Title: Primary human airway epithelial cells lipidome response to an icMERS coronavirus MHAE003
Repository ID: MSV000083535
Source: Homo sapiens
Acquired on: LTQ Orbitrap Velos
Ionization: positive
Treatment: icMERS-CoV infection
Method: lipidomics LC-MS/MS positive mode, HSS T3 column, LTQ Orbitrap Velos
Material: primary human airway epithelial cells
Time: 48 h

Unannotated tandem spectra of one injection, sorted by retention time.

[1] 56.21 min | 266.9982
HIGH: 101.1331 169.8973 211.8818 216.9436 258.9222.

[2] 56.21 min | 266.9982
HIGH: 154.8632 207.2626 210.2254 224.2602 255.7244. MID: 93.1142 95.0356 163.1948.

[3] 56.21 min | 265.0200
HIGH: 151.0711 205.2554 247.9694 250.2866 256.2101. MID: 107.0203 156.0258 162.9360.

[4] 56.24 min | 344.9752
HIGH: 98.8995 281.3259. MID: 330.2021.

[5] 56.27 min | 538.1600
HIGH: 149.0445 281.0504 283.0476 299.0609 300.0616 301.0581 346.9729 417.0336. MID: 167.0551 361.0247.

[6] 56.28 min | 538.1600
HIGH: 505.2970 521.2853. MID: 281.1439 283.1679 520.3266. LOW: 282.2130 504.6807 521.9028.

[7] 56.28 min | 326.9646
HIGH: 326.9636. LOW: 153.0693 233.0359 251.0471 296.9151 309.3141 311.9385 312.9395.

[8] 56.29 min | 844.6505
HIGH: 659.8480 786.8550 826.9625. MID: 184.1867 657.9456 658.8093 661.8928 784.8953 785.9114. LOW: 660.6501.

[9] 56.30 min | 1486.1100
HIGH: 760.9030 761.6436 762.8987 782.7062 786.8461 787.9402 961.7421 1328.5067. MID: 718.7878 1159.4213.

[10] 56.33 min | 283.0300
HIGH: 163.1917 167.1906 183.2022 208.2047 267.1537. MID: 151.8598 181.0388.

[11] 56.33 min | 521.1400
HIGH: 502.7260 505.2911. MID: 281.2384 282.3151 283.2216 465.6670 503.7054. LOW: 490.8466.

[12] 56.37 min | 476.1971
HIGH: 149.0445 221.0837 225.0424 239.0943 281.0504 295.1023 299.0611 369.1206. MID: 167.0551 355.0690.

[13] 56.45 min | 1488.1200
HIGH: 786.9668 787.8794 789.0682 884.8696 885.9318 910.7664 911.9115. MID: 760.7941 801.2091 1037.2985.

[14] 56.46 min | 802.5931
HIGH: 184.1143 661.7571 784.8632. MID: 619.8260 743.8622. LOW: 198.1716 522.4675 617.8149.

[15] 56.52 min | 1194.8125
HIGH: 675.5428 729.3941 731.5991 785.3915 841.4779 897.5084. MID: 563.3567 619.5765 787.6486 953.7220.

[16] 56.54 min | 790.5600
HIGH: 184.0728 185.0766 186.0773. MID: 187.0808.

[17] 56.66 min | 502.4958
HIGH: 264.9669. MID: 484.6521. LOW: 257.0694.

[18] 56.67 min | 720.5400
HIGH: 184.0730. MID: 185.0767 579.5246. LOW: 186.0777.

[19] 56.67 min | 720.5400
HIGH: 578.7473 579.7427. MID: 184.1452 185.1590 577.7551.

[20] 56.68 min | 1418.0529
HIGH: 577.7485 700.6954 718.7375. MID: 337.3519 364.3915 718.0707 941.1031.

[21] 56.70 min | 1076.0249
HIGH: 499.3224 520.7050 538.8233 571.8439 716.7867 761.8892 762.9319 806.6589 1040.3630 1059.1606.

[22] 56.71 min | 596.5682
HIGH: 538.7292 578.8766 579.8203. MID: 496.5417 520.6975 524.7768 534.7042 540.1210 561.7545 577.8061.

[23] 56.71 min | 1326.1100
HIGH: 786.8119 787.8549. MID: 540.8634 760.8780 788.8989.

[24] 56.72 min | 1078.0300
HIGH: 538.8809 539.8358 540.8953 592.8978 657.8927 736.9915 1046.3759 1054.1125 1059.8861 1060.8008.

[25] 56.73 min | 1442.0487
HIGH: 577.7434 718.7698 724.7415 786.8116. MID: 361.4101 364.4362 601.8601 742.8073 787.9233 940.9945.

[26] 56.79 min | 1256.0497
HIGH: 538.7117 760.9396 787.9886 788.9762 1007.4478 1162.3496 1220.2605 1238.4003. MID: 1212.5636 1239.4000.

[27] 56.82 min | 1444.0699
HIGH: 577.7246 718.7203 726.7467. MID: 390.3860 578.7179 585.7358 725.7614 967.0111. LOW: 337.3547 787.8784.

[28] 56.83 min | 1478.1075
HIGH: 760.9323. MID: 718.9106 732.7230 751.9467 752.8951 774.8536 787.0319. LOW: 717.0851 745.8790 762.9111.

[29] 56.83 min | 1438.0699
HIGH: 577.6838 578.6917 579.7025 718.7366 719.7102 720.7132.

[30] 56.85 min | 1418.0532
HIGH: 577.6993 578.7075 579.7337 700.6808 701.7440 718.7711 719.7580 720.7863. MID: 365.3564 702.8502.

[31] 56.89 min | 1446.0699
HIGH: 577.7429 578.7596 579.7371 718.7011 719.7613 720.8572 726.7627 727.8300 728.8530. MID: 390.4283.

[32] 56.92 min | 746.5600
HIGH: 605.7433. MID: 184.0975 603.7719 604.8182. LOW: 703.6853.

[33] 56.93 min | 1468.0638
HIGH: 577.7401 718.8324 750.7549. MID: 361.4444 601.8281 603.7489 627.7876 724.7789 768.9115 967.0605.

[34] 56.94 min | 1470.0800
HIGH: 603.7712 726.7307 744.7819. MID: 390.4210 577.8223 578.7424 719.8879 751.8713 752.9226 993.1193.

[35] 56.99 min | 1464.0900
HIGH: 577.6594 578.7784 579.6906 603.6852 604.7119 605.7335 719.7520 744.6638 745.7552. MID: 746.7423.

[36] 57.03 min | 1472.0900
HIGH: 603.8693 604.8087 605.7523 727.7560 744.7390 745.7313 746.7642. MID: 390.4316 726.7253 728.8857.

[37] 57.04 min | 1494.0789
HIGH: 390.3785 603.7234 604.7378 627.8072 734.8611 744.6893 745.7913 750.7953 751.7487 760.8136.

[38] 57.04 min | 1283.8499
HIGH: 498.5667 697.7139 723.6237 744.8527 760.9381 792.0168 1000.0826 1002.0052 1266.2318. MID: 624.6688.

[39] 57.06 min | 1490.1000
HIGH: 603.7476 604.7307 605.7898 744.7664 745.7662 746.7703.

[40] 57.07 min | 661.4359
HIGH: 493.2497 549.3118 605.3747 661.4371.

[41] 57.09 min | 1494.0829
HIGH: 390.4791 603.7721 627.8644 734.7979 744.7102 750.7909 760.8433. MID: 732.9266 768.7679 993.1611.

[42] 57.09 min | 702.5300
HIGH: 364.4132 365.4063 366.4007 391.4240 561.7351 684.7625. MID: 338.4110 390.4402 392.4060 683.7537.

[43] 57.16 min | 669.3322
HIGH: 652.3978. MID: 340.1519 651.0823.

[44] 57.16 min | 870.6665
HIGH: 685.9224 812.8805. MID: 758.8018 811.9570 852.8430. LOW: 184.2167 508.5297 523.6591 751.2927 769.8708.

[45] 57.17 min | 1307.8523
HIGH: 812.8822 1015.0360 1016.1797 1017.0186 1018.3070 1104.9847. MID: 767.8910 897.7959 1264.4796 1290.1327.

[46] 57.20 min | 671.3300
HIGH: 653.7842 654.4680. MID: 340.1790 341.1654 342.1854 540.8149 652.6121 655.0822. LOW: 639.9111.

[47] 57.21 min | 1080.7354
HIGH: 576.8027 1062.9894. MID: 594.7035 738.8650 900.9867 918.9746. LOW: 756.6946.

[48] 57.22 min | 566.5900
HIGH: 548.8314 549.7435. MID: 510.6236 531.6995 547.8167.

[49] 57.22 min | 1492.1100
HIGH: 603.7440 604.7584 605.7501 606.7550 745.7966 746.8015 747.8041. MID: 607.7512 744.7946 748.8521.

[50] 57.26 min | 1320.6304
HIGH: 507.8883 534.7241 646.6698 734.9973 761.1067 1029.0468 1030.1353 1291.5338 1302.3845 1303.6992.

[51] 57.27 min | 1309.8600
HIGH: 456.5000 583.4868 771.0520 773.0704 787.0500 813.0284 814.4674 1017.1267 1197.2371 1291.4375.

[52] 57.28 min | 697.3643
HIGH: 639.7461 641.6481 678.9363 679.8578. MID: 566.8051 580.7785 599.7651 640.6865 653.6641 680.7335.

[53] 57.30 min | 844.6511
HIGH: 659.6444 786.8422 826.8790. MID: 184.1268 589.8916 657.8507 660.5444 784.7404 800.9297. LOW: 785.8695.

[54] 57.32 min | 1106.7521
HIGH: 504.2854 602.9150 603.9437 625.6243 702.9025 768.8186 925.9282 939.6040 953.9609 1089.0697.

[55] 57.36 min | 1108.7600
HIGH: 504.5097 506.5242 522.3736 605.8512 734.0330 917.2275 1077.1455 1091.3461 1092.5835. MID: 1039.1366.

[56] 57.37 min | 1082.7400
HIGH: 1065.0295. MID: 576.8624 577.9945 578.9139 595.8475 740.9413 903.0721 920.8834 1051.2974. LOW: 1066.2021.

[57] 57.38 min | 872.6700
HIGH: 687.9437 787.9418 814.9796 854.9730. MID: 246.1702 561.8712 617.7908 760.8344 786.9562 813.9731.

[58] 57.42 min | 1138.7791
HIGH: 606.8290 652.9365 976.9688. MID: 309.3562 453.0510 634.8879 854.8049 1078.9938 1102.9161 1121.2375.

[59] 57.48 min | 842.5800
HIGH: 504.5520 587.7871 657.8354. MID: 824.9014. LOW: 576.6567 658.4459 810.8262.

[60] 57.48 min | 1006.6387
HIGH: 309.2781 310.2813. MID: 311.2844.
